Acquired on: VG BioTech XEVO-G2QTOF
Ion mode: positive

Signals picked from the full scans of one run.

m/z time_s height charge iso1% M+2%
190.958 724 8.7e2 - - -
612.189 724 4.8e2 - - -
234.964 724 4.0e2 - - -
101.072 724 3.8e2 - - -
190.966 724 3.6e2 - - -
821.606 724 6.4e2 - - -
610.189 725 9.9e2 1 59 -
640.214 725 3.5e2 - - -
614.491 725 5.0e2 - - -
814.504 725 8.4e2 1 58 -
339.344 725 4.2e2 - - -
639.217 725 4.0e2 1 57 -
407.299 725 9.6e2 - - -
400.196 725 4.7e2 - - -
787.433 725 4.2e2 1 28 -
638.222 725 7.1e2 - - -
102.128 725 6.6e2 - - -
820.582 725 4.1e2 - - -
638.213 725 4.3e2 - - -
196.065 726 6.0e2 - - -
196.065 727 7.7e2 - - -
236.962 727 3.7e2 - - -
607.298 727 3.8e2 1 63 -
259.170 728 6.8e2 - - -
607.290 729 4.3e2 - - -
234.019 729 4.6e2 - - -
85.076 729 4.0e2 - - -
171.148 730 3.6e2 - - -
925.629 730 3.8e2 - - -
362.241 730 3.6e2 - - -
280.101 730 3.5e2 - - -
881.597 730 4.1e2 - - -
881.583 731 3.6e2 - - -
259.170 731 7.3e2 - - -
400.200 732 4.3e2 - - -
234.021 733 4.3e2 - - -
407.307 734 6.4e2 - - -
196.064 734 8.0e2 - - -
338.343 735 6.4e2 - - -
407.304 735 7.7e2 - - -
171.150 736 3.6e2 - - -
407.298 736 6.5e2 - - -
234.963 736 4.2e2 - - -
400.197 737 4.3e2 - - -
85.076 738 4.7e2 - - -
234.965 738 3.8e2 - - -
280.098 738 3.7e2 - - -
196.065 739 9.3e2 - - -
407.297 739 7.5e2 1 15 -
400.192 739 3.8e2 - - -
234.018 740 4.4e2 - - -
236.962 740 4.5e2 - - -
196.063 740 7.2e2 - - -
399.183 741 9.0e2 - - -
259.169 741 6.6e2 - - -
236.964 741 3.9e2 - - -
400.196 741 4.0e2 - - -
188.958 743 9.5e2 - - -
663.457 743 3.8e2 - - -
764.523 743 4.2e2 - - -
146.980 743 4.8e2 - - -
234.019 743 4.4e2 - - -
236.966 744 3.5e2 - - -
85.076 744 5.8e2 - - -
663.445 744 3.4e2 - - -
259.169 745 6.4e2 1 21 -
763.527 745 4.4e2 - - -
234.019 745 4.2e2 - - -
407.297 745 9.8e2 - - -
685.471 746 5.0e2 - - -
685.467 746 3.6e2 - - -
407.286 746 3.4e2 - - -
259.167 746 5.2e2 - - -
383.215 746 4.2e2 - - -
196.064 746 9.1e2 1 6 -
259.171 746 6.0e2 - - -
234.964 746 4.0e2 - - -
280.095 746 3.6e2 - - -
338.343 747 3.8e2 1 29 -
88.075 747 3.7e2 - - -
685.459 747 3.6e2 1 43 -
259.169 748 8.0e2 1 16 -
338.339 749 4.2e2 - - -
234.022 749 3.4e2 - - -
649.542 750 5.0e2 - - -
641.439 750 9.5e2 1 33 18
338.344 750 3.7e2 - - -
149.933 750 5.1e2 - - -
625.469 751 5.3e2 - - -
642.436 751 3.9e2 - - -
648.544 751 9.4e2 - - -
234.961 751 4.5e2 - - -
149.931 751 9.0e2 - - -
648.536 751 7.2e2 - - -
620.503 751 5.8e2 - - -
259.171 752 6.1e2 - - -
625.456 752 4.1e2 1 46 -
648.554 752 4.0e2 - - -
147.931 752 9.9e2 - - -
190.957 752 9.6e2 - - -
234.964 752 3.5e2 - - -
85.077 752 4.6e2 - - -
279.097 753 9.0e2 - - -
259.167 753 4.8e2 - - -
367.377 754 3.9e2 - - -
232.012 754 6.9e2 - - -
204.018 754 5.6e2 - - -
103.956 754 9.7e2 - - -
171.147 754 5.4e2 - - -
361.241 754 7.4e2 - - -
597.411 755 9.3e2 - - -
581.437 755 5.3e2 - - -
105.954 755 4.8e2 - - -
605.528 755 3.5e2 - - -
407.300 755 6.1e2 - - -
190.986 755 5.5e2 - - -
605.509 755 5.6e2 - - -
576.484 755 5.4e2 - - -
149.933 755 6.4e2 - - -
190.991 755 3.4e2 - - -
597.423 756 6.9e2 1 44 -
204.020 756 5.4e2 - - -
605.520 756 6.5e2 1 24 -
145.986 756 4.5e2 - - -
605.533 756 3.9e2 - - -
259.171 756 4.3e2 - - -
205.040 756 3.9e2 - - -
581.436 756 4.7e2 - - -
605.511 756 4.4e2 - - -
340.356 757 4.4e2 - - -
196.065 757 8.9e2 - - -
597.411 757 5.7e2 - - -
604.517 757 9.3e2 - - -
399.202 757 5.5e2 1 15 -
188.955 757 5.2e2 - - -
340.359 758 8.9e2 - - -
204.018 759 4.7e2 - - -
361.239 759 7.9e2 - - -
259.170 759 4.8e2 - - -
234.016 760 7.3e2 - - -
561.501 761 4.6e2 - - -
234.009 761 3.9e2 - - -
149.935 761 3.8e2 - - -
234.963 761 3.4e2 - - -
561.491 761 3.6e2 - - -
560.490 762 8.8e2 - - -
400.191 762 5.7e2 - - -
204.018 762 5.3e2 - - -
537.412 762 9.7e2 - - -
554.392 762 5.7e2 - - -
149.931 762 7.4e2 - - -
85.075 762 4.8e2 - - -
259.171 763 4.9e2 - - -
401.193 763 3.5e2 - - -
204.020 763 5.7e2 - - -
871.194 763 3.6e2 - - -
232.015 763 8.9e2 - - -
361.240 764 7.9e2 1 24 -
400.191 764 7.1e2 - - -
101.072 764 4.7e2 - - -
871.174 764 4.3e2 - - -
537.405 764 3.9e2 - - -
407.299 764 6.8e2 - - -
234.014 764 4.7e2 - - -
236.963 764 4.1e2 - - -
190.989 764 4.2e2 - - -
232.016 765 7.8e2 - - -
400.206 765 6.9e2 - - -
122.925 765 3.6e2 - - -
259.168 765 3.6e2 - - -
400.198 765 9.0e2 - - -
401.194 765 4.6e2 - - -
361.235 765 9.9e2 - - -
145.986 765 5.6e2 - - -
105.954 765 4.4e2 - - -
88.076 765 6.0e2 - - -
101.071 765 3.7e2 - - -
103.956 766 8.7e2 - - -
201.979 766 5.4e2 - - -
245.879 766 5.0e2 - - -
960.578 766 4.6e2 - - -
243.888 766 9.9e2 - - -
175.118 766 9.1e2 - - -
180.007 766 8.0e2 - - -
144.958 766 7.2e2 - - -
147.952 766 6.2e2 - - -
167.987 766 5.4e2 - - -
732.559 766 3.5e2 - - -
100.958 766 9.8e2 - - -
202.997 766 9.6e2 - - -
138.980 766 8.3e2 - - -
955.631 766 8.1e2 1 39 -
159.007 766 7.6e2 - - -
207.019 766 6.9e2 - - -
92.504 766 6.4e2 - - -
92.006 766 6.2e2 - - -
99.512 766 5.9e2 - - -
147.076 766 5.8e2 - - -
181.015 766 5.2e2 - - -
336.922 766 4.9e2 - - -
228.008 766 4.8e2 - - -
181.984 766 4.3e2 - - -
124.966 766 3.5e2 - - -
114.017 766 9.7e2 - - -
132.531 766 8.7e2 - - -
165.993 766 8.2e2 - - -
91.008 766 7.1e2 - - -
217.995 766 6.1e2 - - -
172.987 766 5.2e2 - - -
183.960 766 4.7e2 - - -
165.983 766 4.5e2 - - -
109.522 766 4.4e2 - - -
486.823 766 4.1e2 - - -
279.090 766 4.1e2 - - -
147.956 766 4.0e2 - - -
337.151 766 8.8e2 - - -
138.969 766 7.2e2 - - -
780.563 766 6.7e2 - - -
127.970 766 6.0e2 - - -
261.872 766 5.8e2 - - -
341.905 766 4.0e2 - - -
758.563 766 3.5e2 - - -
631.326 766 3.5e2 - - -
498.258 766 8.4e2 - - -
756.555 766 7.0e2 - - -
382.927 766 6.7e2 1 27 -
221.994 766 5.0e2 - - -
106.086 766 3.8e2 - - -
167.525 766 4.5e2 - - -
778.552 766 4.0e2 - - -
300.877 766 3.9e2 - - -
179.995 766 7.9e2 - - -
314.906 766 5.2e2 - - -
263.899 766 4.8e2 - - -
355.933 766 4.5e2 1 36 -
274.907 766 3.7e2 - - -
273.898 766 6.4e2 - - -
334.912 766 6.1e2 - - -
478.332 766 4.3e2 - - -
341.910 766 4.2e2 - - -
226.011 766 3.6e2 - - -
153.960 767 7.7e2 - - -
332.913 767 7.0e2 - - -
147.078 767 6.2e2 - - -
167.013 767 4.7e2 - - -
252.860 767 9.7e2 - - -
117.960 767 7.8e2 - - -
254.868 767 4.1e2 - - -
244.024 767 3.7e2 - - -
288.891 767 3.6e2 - - -
138.975 767 7.2e2 - - -
284.907 767 5.2e2 - - -
631.335 767 4.7e2 - - -
289.890 767 5.3e2 - - -
304.902 767 5.3e2 - - -
256.917 767 5.0e2 - - -
182.022 767 5.0e2 - - -
168.003 767 3.8e2 - - -
288.900 767 3.6e2 - - -
181.988 767 9.4e2 - - -
187.979 767 7.3e2 - - -
497.268 767 6.8e2 - - -
613.494 767 5.6e2 - - -
92.008 767 4.0e2 - - -
284.911 767 6.0e2 - - -
196.995 767 4.4e2 - - -
158.002 767 4.3e2 - - -
153.958 768 5.0e2 - - -
299.886 768 4.6e2 - - -
140.955 768 4.3e2 - - -
304.895 768 4.1e2 - - -
313.913 768 4.0e2 - - -
337.144 768 4.0e2 - - -
138.995 768 3.8e2 - - -
126.973 768 9.4e2 - - -
756.558 768 3.9e2 1 59 -
149.989 768 5.6e2 - - -
165.980 768 3.4e2 - - -
224.987 768 5.5e2 - - -
241.884 768 5.9e2 - - -
125.965 768 4.2e2 - - -
146.981 768 7.7e2 - - -
185.987 768 3.9e2 - - -
167.999 768 8.9e2 - - -
224.991 768 5.5e2 - - -
142.994 769 3.7e2 - - -
196.992 769 3.5e2 - - -
138.974 769 3.5e2 - - -
313.908 769 4.1e2 - - -
126.972 769 8.2e2 - - -
282.914 769 3.7e2 - - -
113.018 769 4.8e2 - - -
183.962 769 4.0e2 - - -
224.988 769 5.1e2 - - -
130.965 770 7.1e2 - - -
282.909 770 5.5e2 - - -
138.993 770 4.5e2 - - -
167.999 770 9.0e2 - - -
172.959 770 4.3e2 - - -
159.964 770 3.6e2 - - -
180.001 770 3.4e2 - - -
158.986 771 4.2e2 - - -
97.969 771 4.2e2 - - -
108.962 771 4.1e2 - - -
300.900 771 5.3e2 - - -
155.992 771 3.4e2 - - -
154.964 771 4.8e2 - - -
110.521 771 7.2e2 - - -
138.996 772 4.7e2 - - -
96.961 772 3.7e2 - - -
299.892 772 5.4e2 - - -
111.520 772 4.2e2 - - -
111.985 772 4.6e2 - - -
180.992 772 3.6e2 - - -
174.956 772 5.2e2 - - -
96.962 772 4.1e2 - - -
186.984 772 3.9e2 - - -
172.957 772 8.9e2 - - -
178.992 772 8.7e2 - - -
270.888 772 4.7e2 - - -
159.960 772 3.5e2 - - -
183.989 772 5.9e2 - - -
174.953 772 4.5e2 - - -
155.995 772 3.5e2 - - -
199.988 772 7.8e2 - - -
201.976 773 7.1e2 - - -
239.890 773 5.2e2 - - -
213.885 773 3.6e2 - - -
286.906 773 3.5e2 - - -
284.913 773 7.7e2 - - -
243.887 773 4.9e2 - - -
223.987 773 9.9e2 - - -
256.891 773 4.5e2 - - -
342.809 773 5.1e2 - - -
199.975 773 5.0e2 - - -
353.835 774 6.3e2 - - -
242.884 774 8.6e2 - - -
396.738 774 5.0e2 - - -
243.882 774 4.2e2 - - -
242.880 774 4.1e2 - - -
249.917 774 3.8e2 - - -
284.909 774 9.0e2 - - -
353.830 774 8.6e2 - - -
217.860 774 6.0e2 - - -
253.899 774 4.1e2 - - -
280.915 774 7.4e2 - - -
249.914 774 3.5e2 - - -
354.836 774 6.5e2 - - -
243.887 774 5.5e2 - - -
159.963 774 4.4e2 - - -
274.860 775 6.0e2 - - -
154.968 775 3.9e2 - - -
195.996 775 1.0e3 - - -
239.890 775 6.1e2 - - -
270.887 775 5.1e2 - - -
284.916 775 4.6e2 - - -
156.990 775 5.2e2 - - -
178.989 775 4.8e2 - - -
149.989 775 3.8e2 - - -
141.983 775 5.1e2 - - -
186.982 775 3.6e2 - - -
138.995 775 3.6e2 - - -
170.980 776 4.5e2 - - -
156.989 776 4.8e2 - - -
180.989 776 4.6e2 - - -
274.856 776 3.9e2 - - -
128.971 776 3.7e2 - - -
110.521 776 7.1e2 - - -
184.984 776 7.9e2 - - -
283.911 776 3.7e2 - - -
167.996 777 4.4e2 - - -
168.482 777 3.9e2 - - -
131.968 777 3.8e2 - - -
176.970 777 4.3e2 - - -
178.991 777 4.4e2 - - -
223.996 777 4.4e2 - - -
200.995 777 3.5e2 - - -
303.884 777 9.3e2 - - -
153.011 777 7.9e2 - - -
137.988 777 6.9e2 - - -
180.988 778 7.1e2 - - -
453.783 778 4.4e2 - - -
155.990 778 3.8e2 - - -
276.894 778 4.2e2 - - -
172.994 778 3.6e2 - - -
275.890 778 5.4e2 - - -
127.967 778 4.7e2 - - -
156.991 778 4.1e2 - - -
253.909 778 3.8e2 - - -
138.995 778 3.8e2 - - -
152.995 778 3.7e2 - - -
140.997 778 3.4e2 - - -
147.971 778 9.4e2 - - -
159.971 778 4.4e2 - - -
180.991 778 7.3e2 - - -
142.962 778 5.3e2 - - -
184.960 778 4.3e2 - - -
98.513 779 4.7e2 - - -
112.956 780 5.8e2 - - -
170.978 780 4.3e2 - - -
